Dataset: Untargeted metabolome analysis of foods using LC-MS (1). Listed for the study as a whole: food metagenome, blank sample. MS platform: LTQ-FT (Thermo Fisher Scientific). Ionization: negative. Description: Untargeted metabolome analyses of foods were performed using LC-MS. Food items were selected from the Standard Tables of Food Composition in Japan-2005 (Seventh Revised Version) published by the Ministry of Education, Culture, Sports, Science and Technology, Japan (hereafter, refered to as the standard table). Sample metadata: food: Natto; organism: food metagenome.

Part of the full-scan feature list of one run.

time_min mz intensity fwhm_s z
40.97 504.283 1.6e5 15 1
40.97 723.251 1.3e5 13 1
40.97 780.299 6.2e4 8 -
40.97 794.315 5.9e4 11 1
41.00 1350.590 3.0e5 26 -
41.00 567.352 1.1e5 15 1
41.00 502.268 9.7e4 13 -
41.00 1352.596 8.5e4 26 -
41.00 920.395 6.5e4 10 1
41.00 560.237 5.8e4 15 -
41.03 691.331 1.5e5 17 1
41.03 966.435 1.4e5 12 -
41.03 674.790 1.3e5 26 -
41.03 404.147 1.0e5 17 -
41.03 690.569 9.8e4 30 -
41.03 613.843 9.0e4 12 -
41.06 806.504 1.1e5 11 1
41.06 725.425 9.7e4 12 1
41.06 983.465 6.0e4 11 1
41.06 820.258 5.9e4 14 1
41.09 443.288 2.4e5 14 1
41.09 372.178 2.2e5 19 -
41.09 705.456 1.6e5 12 1
41.09 859.399 9.0e4 11 1
41.09 790.324 7.4e4 16 1
41.09 487.182 6.3e4 23 -
41.09 786.536 6.1e4 11 1
41.12 554.263 3.0e5 12 1
41.12 970.375 1.3e5 12 1
41.12 1091.261 7.9e4 17 1
41.12 820.374 6.1e4 17 -
41.15 675.149 2.5e5 16 1
41.15 759.355 2.4e5 25 -
41.15 1297.669 1.3e5 33 1
41.15 785.442 9.2e4 19 1
41.15 491.251 7.2e4 10 -
41.15 471.283 7.0e4 17 -
41.15 573.162 6.5e4 19 1
41.18 685.487 1.1e5 20 1
41.18 821.326 1.0e5 15 1
